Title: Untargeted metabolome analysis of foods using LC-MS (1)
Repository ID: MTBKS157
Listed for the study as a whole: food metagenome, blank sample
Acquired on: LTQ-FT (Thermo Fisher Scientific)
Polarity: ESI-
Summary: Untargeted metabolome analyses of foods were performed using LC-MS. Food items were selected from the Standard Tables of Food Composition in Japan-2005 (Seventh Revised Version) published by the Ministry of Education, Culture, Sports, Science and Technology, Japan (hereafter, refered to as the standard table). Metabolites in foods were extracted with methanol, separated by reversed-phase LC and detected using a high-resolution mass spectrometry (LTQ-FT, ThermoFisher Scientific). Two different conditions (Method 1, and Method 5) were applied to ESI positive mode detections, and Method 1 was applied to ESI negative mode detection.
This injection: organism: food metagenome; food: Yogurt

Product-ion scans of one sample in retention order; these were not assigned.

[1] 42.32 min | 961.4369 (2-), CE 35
662.446;21 | 706.370;34 | 767.436;21 | 809.773;25 | 831.667;68 | 897.218;24 | 915.710;23 | 921.693;132 | 924.590;41 | 930.691;610 | 937.542;37 | 939.678;999 | 943.607;184 | 946.657;62 | 952.588;23 | 1087.588;35 | 1517.627;39 | 1535.658;22

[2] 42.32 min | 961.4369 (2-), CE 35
706.336;48 | 767.751;34 | 831.744;72 | 921.547;56 | 922.249;68 | 924.725;44 | 930.782;678 | 931.601;179 | 937.863;42 | 939.725;999 | 940.544;304 | 943.696;187 | 944.562;76 | 946.694;64 | 952.637;143 | 1087.495;39 | 1517.653;32 | 1518.694;36

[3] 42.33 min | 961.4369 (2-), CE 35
832.200;94 | 916.279;35 | 922.198;108 | 925.259;56 | 930.973;340 | 931.724;448 | 938.296;67 | 940.237;999 | 941.093;190 | 944.187;179 | 945.007;33 | 947.195;66 | 953.084;159 | 1087.467;22 | 1088.556;34 | 1518.722;24

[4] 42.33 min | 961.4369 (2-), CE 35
810.764;29 | 832.342;34 | 833.099;54 | 837.131;32 | 874.809;21 | 916.894;30 | 922.863;82 | 925.859;53 | 931.878;655 | 932.604;139 | 938.795;56 | 940.839;999 | 941.564;206 | 945.015;232 | 947.961;75 | 953.735;137 | 1089.604;28 | 1520.673;27

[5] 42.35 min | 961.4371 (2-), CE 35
810.199;26 | 831.971;64 | 832.700;31 | 916.212;29 | 921.948;55 | 922.715;55 | 925.216;45 | 931.225;635 | 932.035;68 | 938.290;41 | 940.179;999 | 941.104;136 | 944.203;183 | 946.943;35 | 947.618;32 | 953.193;149 | 1088.556;41 | 1518.682;29

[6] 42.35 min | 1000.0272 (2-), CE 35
579.448;305 | 580.535;130 | 657.565;85 | 690.420;64 | 799.619;58 | 813.204;73 | 851.262;90 | 955.550;409 | 956.610;139 | 959.775;102 | 962.583;211 | 963.562;69 | 968.424;999 | 979.380;113 | 1026.489;456 | 1027.464;183 | 1044.486;99 | 1978.050;571

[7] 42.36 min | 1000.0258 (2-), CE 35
579.461;858 | 580.526;181 | 657.517;130 | 690.427;200 | 691.509;64 | 708.552;80 | 955.530;470 | 956.619;66 | 959.476;87 | 962.577;239 | 963.507;61 | 968.309;999 | 979.061;74 | 979.864;62 | 982.631;75 | 1026.483;607 | 1027.461;85 | 1044.518;132

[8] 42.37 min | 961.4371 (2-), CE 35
768.277;22 | 832.641;72 | 836.501;20 | 916.473;23 | 922.628;92 | 925.475;34 | 931.723;656 | 932.614;61 | 938.558;43 | 939.365;25 | 940.695;999 | 941.632;71 | 944.531;141 | 945.174;79 | 947.697;70 | 953.571;163 | 1089.587;22 | 1519.701;22

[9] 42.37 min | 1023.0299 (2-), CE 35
603.289;23 | 779.188;24 | 806.476;73 | 849.564;35 | 935.164;87 | 973.916;33 | 979.256;226 | 1005.055;60 | 1963.056;33 | 1970.329;68 | 1976.577;398 | 1984.651;102 | 1985.278;84 | 1995.391;40 | 1999.342;999

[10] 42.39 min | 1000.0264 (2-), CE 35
579.437;394 | 580.454;158 | 657.461;123 | 690.536;89 | 799.479;63 | 955.560;388 | 956.604;162 | 960.068;110 | 962.540;203 | 963.635;62 | 968.349;999 | 969.218;65 | 978.946;82 | 979.653;67 | 980.535;66 | 1026.474;415 | 1027.517;181 | 1044.505;132

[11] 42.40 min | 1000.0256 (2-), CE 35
579.411;859 | 580.498;155 | 657.465;113 | 690.510;187 | 691.529;70 | 708.484;119 | 799.601;63 | 955.562;447 | 956.647;69 | 959.351;66 | 962.523;261 | 968.282;999 | 979.238;134 | 981.536;94 | 982.624;100 | 1026.481;559 | 1027.601;80 | 1044.602;86

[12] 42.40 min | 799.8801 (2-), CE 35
475.329;649 | 476.424;159 | 621.530;144 | 625.812;221 | 671.613;999 | 680.429;163 | 687.663;167 | 701.350;287 | 718.420;138 | 791.324;549 | 881.478;421 | 882.564;211 | 978.411;297 | 979.584;146 | 1106.544;642 | 1107.626;317 | 1232.604;242 | 1233.661;118

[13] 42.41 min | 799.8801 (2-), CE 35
475.281;813 | 476.291;151 | 621.469;145 | 624.374;156 | 625.818;178 | 663.001;150 | 671.670;999 | 680.617;147 | 687.717;260 | 701.250;165 | 718.413;162 | 791.534;774 | 881.496;422 | 882.526;174 | 978.503;392 | 1106.531;440 | 1107.587;292 | 1232.583;238

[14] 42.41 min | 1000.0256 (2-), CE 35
579.433;152 | 580.413;179 | 657.494;112 | 851.582;90 | 955.616;498 | 956.641;204 | 959.973;147 | 962.541;200 | 963.548;128 | 968.383;999 | 969.083;326 | 979.480;100 | 980.350;117 | 1026.492;518 | 1027.484;293 | 1028.506;89 | 1044.524;100 | 1045.544;67

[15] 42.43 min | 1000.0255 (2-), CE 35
579.420;516 | 580.465;132 | 657.456;119 | 690.550;123 | 691.612;64 | 708.557;65 | 850.906;79 | 955.618;388 | 956.569;165 | 959.545;71 | 960.310;61 | 962.539;197 | 963.560;93 | 968.380;999 | 979.247;151 | 1026.494;467 | 1027.479;156 | 1044.536;134

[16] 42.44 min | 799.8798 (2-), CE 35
475.310;663 | 476.320;89 | 621.415;136 | 625.699;161 | 662.845;85 | 671.649;999 | 680.599;170 | 687.445;96 | 701.406;208 | 718.372;112 | 791.369;328 | 881.496;394 | 882.475;154 | 978.571;313 | 979.540;108 | 1106.520;656 | 1107.512;248 | 1232.597;268

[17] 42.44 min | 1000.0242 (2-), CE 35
579.431;999 | 580.474;221 | 657.508;175 | 690.523;224 | 691.538;89 | 708.584;97 | 851.153;127 | 938.672;69 | 955.552;629 | 959.516;117 | 960.135;77 | 962.524;283 | 968.104;891 | 968.721;285 | 979.202;192 | 1026.508;639 | 1027.603;114 | 1044.378;148

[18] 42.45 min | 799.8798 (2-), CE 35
475.294;599 | 476.295;159 | 621.380;136 | 625.758;149 | 671.654;999 | 680.510;182 | 701.394;167 | 718.420;137 | 790.984;163 | 791.668;532 | 881.523;415 | 978.517;309 | 979.571;135 | 1106.515;586 | 1107.584;290 | 1108.657;131 | 1232.614;171 | 1233.593;148

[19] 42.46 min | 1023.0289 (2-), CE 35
684.577;324 | 781.256;444 | 925.308;629 | 935.353;528 | 974.042;657 | 979.603;999 | 993.420;414 | 1005.525;320 | 1007.973;275 | 1558.165;609 | 1931.284;407 | 1933.950;390 | 1964.792;369 | 1971.268;485 | 1974.070;652 | 1980.141;260 | 1982.941;440 | 1992.651;707

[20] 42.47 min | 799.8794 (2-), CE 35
475.306;637 | 476.365;139 | 616.087;159 | 621.457;173 | 624.451;128 | 625.590;143 | 626.459;135 | 671.633;999 | 680.623;147 | 701.289;186 | 718.391;207 | 791.664;295 | 881.562;343 | 978.464;303 | 979.540;167 | 1106.469;662 | 1107.623;202 | 1232.536;216

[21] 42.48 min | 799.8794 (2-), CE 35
475.299;999 | 476.386;219 | 625.792;226 | 662.823;163 | 671.654;933 | 672.514;167 | 680.487;191 | 701.265;213 | 718.393;236 | 791.349;617 | 792.189;290 | 881.524;410 | 882.498;294 | 978.488;421 | 1106.463;727 | 1107.487;386 | 1232.606;253 | 1233.460;206

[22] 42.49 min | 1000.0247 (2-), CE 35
579.426;88 | 580.438;143 | 657.459;81 | 851.236;106 | 955.523;346 | 956.583;196 | 959.798;107 | 962.543;172 | 963.537;106 | 968.411;999 | 969.134;178 | 979.358;99 | 980.372;64 | 1026.470;397 | 1027.473;255 | 1028.587;56 | 1044.477;77 | 1045.577;50

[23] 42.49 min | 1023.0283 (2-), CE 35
532.577;178 | 618.478;180 | 768.504;81 | 795.241;581 | 893.635;138 | 925.630;999 | 935.393;123 | 979.484;350 | 983.102;117 | 1158.372;85 | 1449.460;185 | 1890.805;37 | 1910.915;101 | 1924.622;85 | 1926.533;271 | 1985.431;143 | 1990.404;95 | 1999.194;48

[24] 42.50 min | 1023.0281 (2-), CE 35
924.543;77 | 1021.418;24 | 1974.469;79 | 1993.717;999

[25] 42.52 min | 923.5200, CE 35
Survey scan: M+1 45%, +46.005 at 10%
835.586;151 | 879.511;999

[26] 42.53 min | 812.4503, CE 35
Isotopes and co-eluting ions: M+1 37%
323.325;87 | 337.245;38 | 340.361;95 | 468.313;999 | 471.383;128 | 486.382;87 | 566.315;65 | 568.425;21 | 582.448;25 | 583.400;47 | 600.474;22 | 637.485;33 | 681.345;62 | 794.436;203 | 795.355;282

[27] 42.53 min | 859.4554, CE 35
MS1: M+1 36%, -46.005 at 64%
275.207;66 | 293.229;26 | 306.224;31 | 324.271;35 | 403.246;100 | 435.348;23 | 437.379;517 | 455.361;106 | 566.391;82 | 583.392;59 | 646.346;29 | 684.465;228 | 728.424;999 | 746.526;24 | 787.482;28 | 797.524;61 | 841.550;119 | 842.447;29

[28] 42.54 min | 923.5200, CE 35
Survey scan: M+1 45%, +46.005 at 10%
835.601;116 | 836.581;56 | 879.572;999 | 880.478;365

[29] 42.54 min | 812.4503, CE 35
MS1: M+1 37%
323.240;97 | 337.059;25 | 340.271;95 | 341.300;22 | 468.318;999 | 469.301;220 | 471.353;103 | 472.375;30 | 486.306;93 | 548.288;24 | 566.353;47 | 568.262;36 | 583.442;50 | 681.384;47 | 777.412;22 | 794.472;179 | 795.429;337 | 796.517;97

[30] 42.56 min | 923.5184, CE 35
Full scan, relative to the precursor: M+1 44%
835.636;143 | 879.504;999

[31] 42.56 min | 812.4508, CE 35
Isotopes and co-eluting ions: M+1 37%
323.282;94 | 337.227;22 | 340.272;115 | 468.327;999 | 471.318;111 | 486.318;68 | 566.281;59 | 582.287;23 | 583.442;42 | 637.402;25 | 681.404;61 | 777.436;28 | 794.435;160 | 795.409;298

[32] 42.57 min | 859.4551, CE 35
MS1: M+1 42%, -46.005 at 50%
275.300;35 | 293.300;42 | 306.180;23 | 326.335;121 | 403.193;99 | 437.271;495 | 452.292;24 | 455.405;64 | 549.384;30 | 566.434;97 | 583.447;45 | 646.356;37 | 684.496;171 | 728.514;999 | 746.636;23 | 797.500;42 | 815.730;44 | 841.423;108

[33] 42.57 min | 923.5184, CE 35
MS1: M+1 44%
835.587;112 | 836.557;82 | 879.516;999 | 880.536;579

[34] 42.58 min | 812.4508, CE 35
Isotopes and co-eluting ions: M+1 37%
323.239;99 | 324.291;26 | 337.279;26 | 340.245;102 | 468.301;999 | 469.295;201 | 471.327;118 | 472.487;21 | 486.365;104 | 566.323;62 | 568.386;29 | 583.374;33 | 600.415;22 | 637.516;35 | 681.371;77 | 794.385;165 | 795.427;316 | 796.509;78

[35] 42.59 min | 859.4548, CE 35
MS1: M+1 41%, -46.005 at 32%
275.203;60 | 293.330;34 | 306.150;45 | 324.142;54 | 326.336;109 | 403.268;101 | 437.301;539 | 455.427;87 | 566.432;88 | 583.505;39 | 646.483;28 | 684.517;213 | 728.474;999 | 746.513;26 | 787.608;39 | 797.611;40 | 841.499;119

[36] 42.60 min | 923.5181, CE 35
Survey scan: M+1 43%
835.598;144 | 879.478;999

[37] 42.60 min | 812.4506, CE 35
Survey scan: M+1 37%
323.277;96 | 337.341;28 | 340.224;97 | 468.294;999 | 471.431;131 | 486.384;88 | 548.201;24 | 566.370;52 | 568.310;20 | 583.505;38 | 637.482;31 | 681.422;58 | 777.358;22 | 794.427;169 | 795.386;240

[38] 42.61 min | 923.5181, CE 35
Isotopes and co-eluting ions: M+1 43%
835.557;116 | 836.586;65 | 879.521;999 | 880.471;448

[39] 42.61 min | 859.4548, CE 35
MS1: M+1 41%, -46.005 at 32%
275.140;53 | 293.181;48 | 306.146;35 | 326.274;103 | 403.275;97 | 437.292;602 | 438.295;115 | 455.363;142 | 566.390;121 | 583.362;51 | 646.463;36 | 684.418;205 | 685.541;86 | 728.429;999 | 729.436;354 | 797.573;48 | 841.492;148 | 842.500;79

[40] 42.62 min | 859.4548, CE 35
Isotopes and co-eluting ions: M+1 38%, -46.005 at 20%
275.175;74 | 293.275;54 | 306.245;46 | 326.297;108 | 403.285;72 | 437.301;588 | 438.292;116 | 455.296;121 | 566.371;101 | 583.422;55 | 684.454;222 | 685.462;74 | 728.438;999 | 729.462;391 | 797.531;55 | 815.540;38 | 841.508;149 | 842.538;59

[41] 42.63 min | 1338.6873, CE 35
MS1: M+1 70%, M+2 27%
761.550;89 | 925.617;29 | 943.427;116 | 955.491;90 | 956.650;65 | 973.608;82 | 1056.580;43 | 1068.651;30 | 1069.682;25 | 1176.521;93 | 1193.735;527 | 1205.582;606 | 1206.746;254 | 1223.612;999 | 1290.597;37 | 1302.510;29 | 1308.661;52 | 1320.518;631

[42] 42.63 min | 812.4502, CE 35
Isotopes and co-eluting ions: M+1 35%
323.213;103 | 337.256;34 | 340.245;104 | 451.323;24 | 468.316;999 | 469.299;223 | 471.429;88 | 472.389;26 | 486.301;101 | 566.354;43 | 568.452;23 | 583.458;34 | 637.466;24 | 681.414;35 | 777.465;22 | 794.465;170 | 795.428;274 | 796.509;111

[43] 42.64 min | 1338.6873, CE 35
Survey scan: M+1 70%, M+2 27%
761.474;106 | 943.532;82 | 955.547;84 | 956.655;85 | 973.552;85 | 974.532;58 | 1176.633;79 | 1177.719;48 | 1193.664;419 | 1194.719;259 | 1205.682;521 | 1206.648;569 | 1207.693;162 | 1223.579;999 | 1224.651;473 | 1309.722;42 | 1320.537;609 | 1321.523;477

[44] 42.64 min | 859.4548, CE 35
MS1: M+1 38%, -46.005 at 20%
275.171;43 | 326.258;70 | 327.344;55 | 437.308;326 | 438.326;337 | 439.322;72 | 455.364;80 | 456.342;75 | 566.476;55 | 567.484;57 | 684.597;60 | 685.503;159 | 686.494;47 | 728.426;199 | 729.431;999 | 730.508;218 | 842.482;161 | 843.573;60

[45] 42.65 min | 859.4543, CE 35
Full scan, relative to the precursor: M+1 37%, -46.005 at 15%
275.208;85 | 293.172;46 | 306.215;47 | 326.219;116 | 403.365;65 | 437.328;571 | 438.346;89 | 455.305;121 | 566.458;76 | 583.386;58 | 684.423;171 | 685.474;56 | 728.390;999 | 729.521;393 | 797.512;33 | 798.551;41 | 841.495;148 | 842.513;76

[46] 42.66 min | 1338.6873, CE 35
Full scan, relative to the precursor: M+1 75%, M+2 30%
517.411;29 | 761.499;82 | 876.512;35 | 943.543;86 | 955.574;74 | 956.532;54 | 973.590;87 | 1039.453;26 | 1068.664;33 | 1086.576;25 | 1176.624;63 | 1193.613;410 | 1205.599;536 | 1206.654;312 | 1223.597;999 | 1290.505;26 | 1308.653;61 | 1320.675;602

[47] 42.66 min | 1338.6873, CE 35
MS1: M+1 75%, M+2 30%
761.444;113 | 943.549;101 | 944.546;50 | 955.460;97 | 956.565;100 | 973.493;87 | 1087.637;46 | 1176.677;81 | 1193.680;519 | 1194.743;245 | 1205.609;575 | 1206.633;663 | 1207.674;140 | 1223.570;999 | 1224.738;487 | 1308.650;56 | 1320.594;805 | 1321.624;381

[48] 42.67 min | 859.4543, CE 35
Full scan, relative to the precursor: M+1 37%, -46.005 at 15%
326.250;70 | 403.241;58 | 404.336;50 | 437.267;366 | 438.331;379 | 439.379;57 | 455.383;64 | 456.357;89 | 567.408;80 | 584.389;47 | 685.441;181 | 686.525;50 | 728.654;286 | 729.457;999 | 730.399;220 | 798.654;51 | 842.397;152 | 843.595;52

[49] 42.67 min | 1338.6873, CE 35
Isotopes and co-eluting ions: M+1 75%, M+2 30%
762.576;77 | 944.620;60 | 956.497;115 | 957.628;65 | 974.555;68 | 1177.609;51 | 1193.560;63 | 1194.653;477 | 1195.692;135 | 1206.007;152 | 1206.650;512 | 1207.598;533 | 1208.606;84 | 1223.817;115 | 1224.643;999 | 1225.726;239 | 1321.568;799 | 1322.515;272

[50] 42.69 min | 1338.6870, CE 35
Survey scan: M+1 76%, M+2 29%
517.365;50 | 761.532;103 | 876.518;38 | 943.561;71 | 955.523;101 | 956.574;47 | 973.630;64 | 1068.660;28 | 1086.563;34 | 1099.749;30 | 1175.625;25 | 1176.782;94 | 1193.609;560 | 1205.600;635 | 1206.708;291 | 1223.619;999 | 1308.553;41 | 1320.572;753

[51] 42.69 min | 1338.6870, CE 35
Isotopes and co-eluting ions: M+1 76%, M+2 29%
517.418;41 | 761.509;84 | 943.498;80 | 955.549;86 | 956.551;68 | 973.588;98 | 1176.677;68 | 1177.642;40 | 1193.648;431 | 1194.742;158 | 1205.654;534 | 1206.629;422 | 1207.739;105 | 1223.644;999 | 1224.727;275 | 1308.604;50 | 1320.590;659 | 1321.597;299

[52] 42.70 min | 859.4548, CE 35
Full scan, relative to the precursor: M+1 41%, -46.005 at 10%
326.311;48 | 403.309;49 | 404.350;53 | 437.344;296 | 438.312;313 | 439.400;45 | 455.435;60 | 456.436;56 | 567.472;54 | 584.441;51 | 684.541;48 | 685.481;181 | 686.576;38 | 728.420;178 | 729.452;999 | 730.500;213 | 842.453;130 | 843.457;45

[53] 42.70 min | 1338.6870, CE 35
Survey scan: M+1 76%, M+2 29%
761.517;52 | 762.495;58 | 944.493;73 | 956.516;81 | 974.571;84 | 1177.720;86 | 1193.881;70 | 1194.702;464 | 1195.760;103 | 1205.987;117 | 1206.704;573 | 1207.622;420 | 1208.626;52 | 1223.921;149 | 1224.683;999 | 1225.660;196 | 1321.587;848 | 1322.582;195

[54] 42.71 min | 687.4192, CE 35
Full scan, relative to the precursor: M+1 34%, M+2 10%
209.173;39 | 227.095;183 | 415.440;80 | 437.333;999 | 438.310;53 | 459.413;98 | 477.224;31 | 550.580;45 | 556.364;21 | 669.463;37

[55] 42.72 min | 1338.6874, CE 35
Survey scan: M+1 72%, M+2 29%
761.524;46 | 762.502;45 | 944.555;72 | 956.522;80 | 957.601;66 | 974.614;70 | 1177.717;58 | 1194.527;530 | 1195.738;136 | 1206.004;122 | 1206.689;502 | 1207.649;454 | 1208.657;66 | 1223.934;158 | 1224.664;999 | 1225.668;219 | 1321.583;831 | 1322.598;243

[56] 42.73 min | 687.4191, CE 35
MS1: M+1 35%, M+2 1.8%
209.079;21 | 227.220;200 | 266.294;20 | 363.343;36 | 415.449;87 | 437.335;999 | 438.463;48 | 459.320;92 | 550.479;55 | 556.503;23

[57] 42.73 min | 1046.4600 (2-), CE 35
824.536;45 | 938.016;42 | 941.978;46 | 951.107;76 | 959.951;91 | 964.105;36 | 973.057;56 | 982.009;178 | 993.500;54 | 1002.462;129 | 1009.536;40 | 1015.492;261 | 1016.158;85 | 1024.490;999 | 1025.186;118 | 1028.591;65 | 1428.693;40 | 1592.538;35

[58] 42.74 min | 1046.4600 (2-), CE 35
500.399;42 | 916.807;42 | 938.671;40 | 951.294;45 | 960.013;125 | 964.317;30 | 973.114;69 | 982.248;242 | 993.823;35 | 1002.449;47 | 1009.686;41 | 1015.692;365 | 1016.638;38 | 1022.916;44 | 1024.713;999 | 1025.634;49 | 1028.602;74 | 1031.818;38

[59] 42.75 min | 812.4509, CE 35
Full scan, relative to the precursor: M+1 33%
323.286;62 | 324.324;90 | 340.316;99 | 341.233;76 | 468.324;717 | 469.336;999 | 470.278;133 | 471.407;91 | 472.411;93 | 486.588;88 | 487.439;87 | 567.327;48 | 584.329;47 | 638.442;41 | 682.392;109 | 795.425;244 | 796.442;491 | 797.464;125

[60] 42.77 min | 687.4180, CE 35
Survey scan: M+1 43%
209.151;38 | 227.178;195 | 415.419;72 | 437.404;999 | 438.381;61 | 459.369;76 | 477.662;28 | 550.563;68 | 625.598;45 | 669.384;45
